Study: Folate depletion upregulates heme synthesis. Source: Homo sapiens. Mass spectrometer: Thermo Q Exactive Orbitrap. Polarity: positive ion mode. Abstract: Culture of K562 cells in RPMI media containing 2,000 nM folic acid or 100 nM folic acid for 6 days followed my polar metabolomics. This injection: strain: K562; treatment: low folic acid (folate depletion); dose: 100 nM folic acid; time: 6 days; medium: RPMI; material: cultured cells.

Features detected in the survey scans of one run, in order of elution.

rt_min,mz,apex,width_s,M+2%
4.52,353.117,1.3e6,22,-
4.52,375.119,7.9e5,17,-
4.52,157.061,6.1e5,41,-
4.52,240.072,4.8e5,13,-
4.52,432.114,4.2e5,24,-
4.52,189.052,3.4e5,19,-
4.52,406.099,3.1e5,19,-
4.52,746.606,2.9e5,50,-
4.52,283.051,2.9e5,15,-
4.52,361.173,2.6e5,9,-
4.52,261.061,2.5e5,24,-
4.52,243.050,2.3e5,13,-
4.52,285.072,2.1e5,43,-
4.52,412.109,1.9e5,17,-
4.52,168.077,1.9e5,15,-
4.52,324.092,1.9e5,13,-
4.52,246.114,1.8e5,11,-
4.52,206.066,1.7e5,39,-
4.52,763.594,1.7e5,11,-
4.52,308.078,1.5e5,6,-
4.52,228.061,1.4e5,11,-
4.52,268.045,1.2e5,9,-
4.52,197.045,1.1e5,11,-
4.52,268.093,1.1e5,9,-
4.52,388.088,1.1e5,13,-
4.52,309.128,9.8e4,9,-
4.56,337.077,1.2e6,17,-
4.56,245.027,8.3e5,17,-
4.56,432.144,7.4e5,15,-
4.56,153.030,5.1e5,17,-
4.56,192.051,4.0e5,24,-
4.56,121.003,4.0e5,17,-
4.56,404.083,3.9e5,22,-
4.56,382.135,3.7e5,26,-
4.56,185.032,3.3e5,80,-
4.56,188.045,3.3e5,13,-
4.56,174.040,3.2e5,26,-
4.56,303.082,3.0e5,28,-
4.56,112.040,3.0e5,35,-
4.56,267.009,3.0e5,17,-
4.56,392.083,2.8e5,26,-
4.56,220.028,2.6e5,41,-
4.56,218.103,2.4e5,39,-
4.56,375.033,2.4e5,15,-
4.56,243.078,2.0e5,11,-
4.56,334.077,2.0e5,61,-
4.56,321.056,1.9e5,22,-
4.56,182.056,1.6e5,19,-
4.56,122.060,1.5e5,9,-
4.59,132.066,9.4e5,19,-
4.59,687.216,7.3e5,32,-
4.59,524.126,5.7e5,13,-
4.59,101.035,4.1e5,13,-
4.59,735.574,3.1e5,50,-
4.59,133.061,2.7e5,13,-
4.59,118.082,2.5e5,13,-
4.59,158.165,2.4e5,19,-
4.59,579.131,2.4e5,17,-
4.59,123.019,2.2e5,15,-
4.59,210.088,1.9e5,56,-
4.59,146.081,1.8e5,11,-
4.59,744.554,1.7e5,22,-
4.63,83.013,1.2e6,17,-
4.63,220.045,1.2e6,22,-
4.63,516.100,5.5e5,13,-
4.63,128.034,4.8e5,22,-
4.63,367.006,4.2e5,15,-
4.63,329.050,3.6e5,15,-
4.63,127.039,3.6e5,19,-
4.63,232.019,3.3e5,22,-
4.63,159.029,2.6e5,17,-
4.63,189.040,2.4e5,19,-
4.63,242.027,2.2e5,15,-
4.63,115.039,1.5e5,9,-
4.66,111.055,1.2e6,19,-
4.66,187.072,1.0e6,19,-
4.66,215.139,8.8e5,24,-
4.66,351.032,7.6e5,13,-
4.66,156.077,7.0e5,24,-
4.66,374.120,7.0e5,11,-
4.66,203.049,6.9e5,19,-
4.66,408.054,5.9e5,26,-
4.66,358.077,4.6e5,17,-
4.66,188.049,3.9e5,9,-
4.66,188.065,3.8e5,9,-
4.66,193.084,2.9e5,15,-
4.66,144.029,2.4e5,26,-
4.66,688.219,2.4e5,24,-
4.66,813.685,1.8e5,41,-
4.66,346.077,1.8e5,9,-
4.66,414.065,1.8e5,17,-
4.66,812.616,1.7e5,15,-
4.66,313.103,1.7e5,13,-
4.66,210.197,1.6e5,111,-
4.66,375.101,1.5e5,11,-
4.66,226.082,1.4e5,11,-
4.70,238.032,8.6e5,17,-
4.70,196.108,5.9e5,15,-
4.70,337.065,5.8e5,19,-
4.70,278.087,5.6e5,32,-
4.70,274.054,4.1e5,22,-
4.70,409.109,2.9e5,26,-
4.70,127.022,2.9e5,15,-
4.70,99.008,2.2e5,15,-
4.70,331.002,2.1e5,163,-
4.70,704.578,2.1e5,22,-
4.70,744.591,1.8e5,28,-
4.70,297.070,1.6e5,56,-
4.70,196.072,1.6e5,11,-
4.70,340.065,1.3e5,9,-
4.70,285.108,1.3e5,15,-
4.74,229.155,1.0e6,19,-
4.74,232.129,9.3e5,17,-
4.74,156.029,7.1e5,22,-
4.74,209.053,6.2e5,15,-
4.74,299.087,5.3e5,28,-
4.74,348.093,4.0e5,26,-
4.74,230.077,3.2e5,17,-
4.74,188.019,3.2e5,17,-
4.74,189.087,2.9e5,71,-
4.74,227.139,2.7e5,80,-
4.74,327.082,2.3e5,97,-
4.74,180.066,2.1e5,17,-
4.74,84.509,2.0e5,26,-
4.74,231.061,1.9e5,28,-
4.74,126.055,1.7e5,15,-
4.74,663.454,1.7e5,76,-
4.74,774.601,1.7e5,22,-
4.74,202.035,1.7e5,24,-
4.74,357.110,1.5e5,9,-
4.74,806.569,1.3e5,13,-
4.74,251.000,1.3e5,17,-
4.74,254.006,1.3e5,9,-
4.74,316.103,1.1e5,9,-
4.77,352.151,5.2e5,13,-
4.77,166.078,3.4e5,11,-
4.77,201.077,3.0e5,15,-
4.77,235.093,2.3e5,19,-
4.77,810.601,2.2e5,37,-
4.77,331.114,1.6e5,102,-
4.77,258.108,1.5e5,15,-
4.77,265.082,1.5e5,11,-
4.81,103.054,1.5e6,15,-
4.81,191.067,1.0e6,15,-
4.81,287.124,9.4e5,19,-
4.81,175.110,7.3e5,17,-
4.81,149.060,7.2e5,15,-
4.81,206.103,6.3e5,22,-
4.81,128.101,5.4e5,15,-
4.81,118.065,3.6e5,15,-
4.81,203.067,3.2e5,24,-
4.81,309.106,3.0e5,13,-
4.81,230.114,2.3e5,26,-
4.81,286.140,2.2e5,19,-
4.81,437.141,2.1e5,32,-
4.81,107.049,2.0e5,13,-
4.81,269.113,1.9e5,37,-
4.81,243.062,1.9e5,26,-
4.81,143.155,1.9e5,37,-
4.81,763.596,1.9e5,15,-
4.81,194.066,1.7e5,9,-
4.81,361.125,1.7e5,28,-
4.81,72.081,1.6e5,28,-
4.81,431.134,1.6e5,11,-
4.81,265.093,1.5e5,19,-
4.81,138.055,1.4e5,22,-
4.81,280.103,1.1e5,11,-
4.81,304.066,1.0e5,9,-
4.84,275.088,9.9e5,30,-
4.84,216.087,6.3e5,95,-
4.84,131.049,6.0e5,15,-
4.84,259.056,3.9e5,30,-
4.84,166.080,3.8e5,13,-
4.84,120.085,3.6e5,13,-
4.84,206.049,3.2e5,22,-
4.84,202.085,2.8e5,35,-
4.84,111.081,2.7e5,17,-
4.84,166.093,2.7e5,15,-
4.84,229.046,2.1e5,17,-
4.84,140.080,1.8e5,11,-
4.84,240.051,1.8e5,37,-
4.84,328.066,1.8e5,69,-
4.84,121.078,1.7e5,11,-
4.84,356.182,1.6e5,17,-
4.84,336.093,1.6e5,37,-
4.84,119.085,1.6e5,76,-
4.84,239.043,1.5e5,11,-
4.84,809.588,1.5e5,26,-
4.84,257.113,1.4e5,13,-
4.84,327.043,1.4e5,11,-
4.84,303.071,1.1e5,19,-
4.88,127.050,1.0e6,28,-
4.88,222.061,5.6e5,26,-
4.88,120.084,4.6e5,15,-
4.88,183.040,2.1e5,37,-
4.88,327.102,2.1e5,22,-
4.88,154.098,2.1e5,33,-
4.88,176.092,1.8e5,17,-
4.88,179.045,1.7e5,17,-
4.92,143.045,1.3e6,19,-
4.92,196.061,6.7e5,22,-
4.92,178.050,4.5e5,17,-
4.92,134.081,4.0e5,13,-
4.92,255.050,3.7e5,22,-
4.92,365.096,3.2e5,19,-
4.92,212.104,2.4e5,45,-
4.92,350.108,2.3e5,19,-
4.92,291.071,2.1e5,35,-
4.92,315.119,1.7e5,39,-
4.92,313.103,1.3e5,17,-
4.92,291.090,1.2e5,19,-
4.92,394.098,1.1e5,11,-
4.95,326.098,1.5e6,28,-
4.95,366.140,3.7e5,28,-
4.95,255.098,2.4e5,50,-
4.95,374.108,2.4e5,7,-
4.95,244.043,1.7e5,26,-
4.95,241.071,1.5e5,52,-
4.95,237.087,1.3e5,17,-
4.95,293.135,1.3e5,24,-
4.99,204.051,9.3e5,33,-
4.99,365.083,6.0e5,26,-
4.99,305.098,4.3e5,45,-
4.99,194.045,3.6e5,52,-
4.99,264.048,3.2e5,30,-
4.99,209.056,3.0e5,39,-
4.99,201.040,2.2e5,24,-
4.99,225.064,1.5e5,24,-
4.99,187.108,1.4e5,30,-
4.99,310.055,1.4e5,15,-
4.99,232.101,1.3e5,11,-
4.99,303.119,1.2e5,9,-
4.99,197.045,1.2e5,15,-
4.99,261.121,1.2e5,9,-
4.99,286.056,1.2e5,22,-
4.99,774.601,1.1e5,13,-
4.99,272.124,1.0e5,13,-
4.99,109.040,1.0e5,9,-
4.99,265.082,9.8e4,11,-
5.02,266.025,3.9e5,33,-
5.02,259.045,2.2e5,20,-
5.02,509.061,1.6e5,22,-
5.02,416.082,1.2e5,13,-
5.02,373.125,1.1e5,22,-
5.06,125.035,6.7e5,20,-
5.06,165.019,6.1e5,24,-
5.06,318.082,5.1e5,50,-
5.06,240.098,4.0e5,22,-
5.06,215.055,2.8e5,24,-
5.06,225.087,2.3e5,41,-
5.06,224.067,1.8e5,30,-
5.06,163.133,1.6e5,91,-
5.06,363.140,1.6e5,28,-
5.06,312.119,1.3e5,15,-
5.10,238.092,8.6e5,30,-
5.10,160.061,3.5e5,24,-
5.10,344.061,3.5e5,30,-
5.10,201.080,2.9e5,13,-
5.10,201.078,2.8e5,13,-
5.10,286.104,1.2e5,15,-
5.10,210.064,1.2e5,15,-
5.10,158.165,1.1e5,15,-
5.13,402.104,1.1e6,24,-
5.13,407.130,7.3e5,22,-
5.13,248.014,6.3e5,33,-
5.13,282.119,6.2e5,45,-
5.13,147.077,5.6e5,30,-
5.13,284.197,4.6e5,50,-
5.13,305.061,2.8e5,32,-
5.13,139.062,2.5e5,13,-
5.13,284.124,2.4e5,35,-
5.13,377.119,2.0e5,39,-
5.13,206.066,1.8e5,46,-
5.13,113.107,1.7e5,13,-
5.13,75.100,1.6e5,15,-
5.13,329.115,1.6e5,15,-
5.13,282.109,1.5e5,24,-
5.13,187.024,1.3e5,26,-
5.13,300.119,1.1e5,20,-
5.13,273.072,1.1e5,11,-
5.13,179.045,9.5e4,9,-
5.17,261.108,1.1e6,61,-
5.17,374.072,1.0e6,28,-
5.17,142.063,9.9e5,15,-
5.17,357.046,6.9e5,28,-
5.17,379.099,6.2e5,30,-
5.17,309.072,5.7e5,22,-
5.17,362.072,4.1e5,35,-
5.17,384.054,3.9e5,26,-
5.17,434.093,3.2e5,33,-
5.17,379.028,3.1e5,28,-
5.17,116.034,2.8e5,24,-
5.17,324.093,2.7e5,33,-
5.17,304.139,2.4e5,45,-
5.17,164.035,2.2e5,48,-
5.17,179.107,1.8e5,37,-
5.17,284.077,1.6e5,33,-
5.17,283.045,1.6e5,37,-
5.17,88.076,1.4e5,87,-
5.17,330.060,1.4e5,26,-
5.17,236.077,1.3e5,17,-
5.17,258.098,1.3e5,17,-
5.17,343.077,1.3e5,20,-
5.17,109.101,1.2e5,11,-
5.17,214.180,1.2e5,24,-
5.17,381.151,1.2e5,17,-
5.17,304.066,1.2e5,15,-
5.17,165.042,1.2e5,17,-
5.17,179.057,1.2e5,11,-
5.17,290.135,1.1e5,13,-
5.17,118.066,9.7e4,9,-
5.17,187.127,9.5e4,11,-
5.21,228.196,5.3e5,221,-
5.21,319.114,5.3e5,24,-
5.21,297.129,3.6e5,15,-
5.21,103.039,3.0e5,26,-
5.21,233.077,1.7e5,28,-
5.21,180.030,1.5e5,20,-
5.21,292.103,1.3e5,20,-
5.21,195.029,1.3e5,26,-
5.21,155.107,1.2e5,11,-
5.21,146.981,1.2e5,20,-
5.21,316.103,1.2e5,15,-
5.21,234.185,1.2e5,85,-
5.21,234.061,1.0e5,11,-
5.21,280.103,1.0e5,9,-
5.24,152.071,3.4e5,17,-
5.24,210.088,1.7e5,41,-
5.24,332.098,1.6e5,46,-
5.24,430.120,1.2e5,20,-
5.24,267.048,1.1e5,28,-
5.24,209.154,1.1e5,13,-
5.24,184.181,9.8e4,17,-
5.28,232.082,4.9e5,26,-
5.28,137.071,4.0e5,24,-
5.28,200.176,2.5e5,17,-
5.31,252.072,1.4e6,30,-
5.31,218.066,8.4e5,24,-
5.31,226.119,8.3e5,26,-
5.31,223.083,8.3e5,26,-
5.31,202.071,6.4e5,17,-
5.31,113.035,5.9e5,17,-
5.31,250.092,5.5e5,39,-
5.31,248.077,5.5e5,41,-
5.31,222.097,4.6e5,43,-
5.31,256.093,4.5e5,72,-
5.31,217.118,4.2e5,59,-
5.31,174.090,3.5e5,17,-
5.31,252.108,2.8e5,35,-
5.31,315.174,2.8e5,119,-
5.31,140.082,2.8e5,24,-
5.31,250.140,2.8e5,17,-
5.31,188.092,2.5e5,24,-
5.31,269.077,2.4e5,52,-
5.31,226.180,2.3e5,165,-
5.31,404.083,2.0e5,43,-
5.31,95.061,1.8e5,30,-
5.31,218.114,1.7e5,11,-
5.31,213.040,1.6e5,22,-
5.31,262.112,1.5e5,24,-
5.31,316.066,1.4e5,28,-
5.31,129.105,1.4e5,9,-
5.31,199.089,1.4e5,9,-
5.31,198.088,1.3e5,39,-
5.31,303.119,1.2e5,20,-
5.31,117.070,1.2e5,33,-
5.31,313.176,1.0e5,13,-
5.35,166.050,6.8e5,48,-
5.35,184.072,6.5e5,30,-
5.35,205.082,5.5e5,30,-
5.35,213.051,3.4e5,30,-
5.35,346.075,2.9e5,43,-
5.35,336.093,2.5e5,39,-
5.35,217.097,2.3e5,15,-
5.35,158.154,2.2e5,119,-
5.35,250.051,1.7e5,65,-
5.35,82.053,1.7e5,13,-
5.35,231.050,1.4e5,15,-
5.35,155.063,1.3e5,11,-
5.35,111.059,1.2e5,9,-
5.35,341.098,1.1e5,13,-
5.39,144.066,1.3e6,17,-
5.39,83.061,5.2e5,13,-
5.39,336.177,3.5e5,13,-
5.39,193.090,3.3e5,22,-
5.39,112.053,2.5e5,11,-
5.39,144.102,2.5e5,15,-
5.39,304.151,2.4e5,15,-
5.39,233.040,2.2e5,13,-
5.39,227.067,1.9e5,93,-
5.42,330.080,1.1e6,26,-
5.42,493.168,3.7e5,19,-
5.42,488.141,3.6e5,17,-
5.42,383.166,3.2e5,17,-
5.42,243.171,2.5e5,15,-
5.42,390.176,2.2e5,15,-
5.42,88.039,1.9e5,30,-
5.42,346.054,1.7e5,24,-
5.42,175.072,1.6e5,19,-
5.42,172.116,1.5e5,100,-
